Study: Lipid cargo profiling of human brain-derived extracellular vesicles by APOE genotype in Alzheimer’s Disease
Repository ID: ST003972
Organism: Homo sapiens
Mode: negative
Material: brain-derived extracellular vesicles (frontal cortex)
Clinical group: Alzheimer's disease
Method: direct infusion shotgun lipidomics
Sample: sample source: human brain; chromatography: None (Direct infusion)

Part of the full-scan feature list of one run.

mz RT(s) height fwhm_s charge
790.539 172 1.1e5 15 -
862.556 172 1.1e5 6 -
659.552 172 1.0e5 7 -
801.550 172 9.7e4 6 -
695.416 172 9.5e4 15 -
764.525 172 9.3e4 6 1
610.453 172 8.9e4 6 -
558.956 172 8.3e4 5 -
654.561 172 8.0e4 16 1
802.522 172 8.0e4 8 -
777.567 173 3.9e5 6 1
892.621 173 2.9e5 7 1
820.566 173 2.3e5 7 -
726.546 173 2.2e5 6 1
846.552 173 2.1e5 6 -
748.526 173 1.7e5 6 -
849.664 173 1.3e5 4 1
774.546 173 1.2e5 6 -
744.557 173 1.1e5 5 -
933.538 173 1.0e5 5 -
797.568 173 8.4e4 5 1
560.456 173 8.0e4 12 -
794.549 173 2.9e6 7 1
886.555 173 1.9e6 6 1
768.534 173 1.2e6 6 1
765.570 173 8.3e5 6 1
674.269 173 4.9e5 15 1
808.552 173 4.7e5 15 1
749.536 173 4.7e5 6 1
822.581 173 4.6e5 6 1
737.539 173 4.1e5 6 1
839.566 173 3.7e5 6 1
847.648 173 3.5e5 6 1
844.646 173 3.5e5 6 1
883.537 173 3.1e5 6 1
775.551 173 2.9e5 6 -
792.534 173 2.6e5 6 1
766.541 173 2.4e5 6 1
774.530 173 2.4e5 15 -
858.524 173 2.3e5 16 1
825.550 173 2.2e5 6 -
816.534 173 2.0e5 6 1
793.602 173 1.6e5 7 1
844.565 173 1.4e5 16 1
716.525 173 1.3e5 5 -
767.522 173 1.3e5 7 -
657.525 173 1.2e5 6 -
791.543 173 1.1e5 5 -
740.502 173 1.1e5 5 1
680.577 173 1.1e5 7 -
804.519 173 1.0e5 6 -
858.661 173 1.0e5 5 1
763.554 173 1.0e5 5 -
728.563 173 8.9e4 5 1
674.486 173 8.5e4 14 -
888.626 174 1.4e6 6 1
906.637 174 7.8e5 6 1
904.621 174 6.6e5 7 -
814.563 174 4.5e5 15 -
784.552 174 4.3e5 16 1
916.658 174 3.9e5 6 -
837.551 174 3.8e5 6 -
860.641 174 3.5e5 7 1
811.534 174 3.3e5 6 -
932.653 174 2.7e5 5 1
761.519 174 2.7e5 5 -
920.653 174 2.3e5 5 1
742.942 174 2.3e5 5 -
909.552 174 2.3e5 6 -
903.645 174 2.2e5 8 -
642.947 174 2.1e5 10 -
863.660 174 2.1e5 6 -
629.493 174 1.9e5 7 -
861.552 174 1.9e5 16 -
792.939 174 1.8e5 10 -
702.518 174 1.7e5 6 1
723.982 174 1.7e5 12 -
842.594 174 1.6e5 5 1
833.556 174 1.4e5 6 -
675.942 174 1.4e5 5 -
878.606 174 1.4e5 6 -
742.541 174 1.4e5 6 1
626.952 174 1.3e5 9 -
759.942 174 1.3e5 7 -
913.584 174 1.3e5 5 1
825.934 174 1.3e5 6 -
942.929 174 1.3e5 8 -
558.334 174 1.1e5 5 -
864.653 174 1.1e5 5 1
713.998 174 1.1e5 15 -
833.521 174 1.0e5 8 -
874.656 174 1.0e5 6 1
925.928 174 1.0e5 6 -
876.627 174 1.0e5 10 -
711.480 174 1.0e5 11 -
809.940 174 9.9e4 4 -
726.948 174 9.7e4 5 -
821.633 174 9.6e4 11 -
619.417 174 9.5e4 5 2
728.013 174 9.4e4 5 -
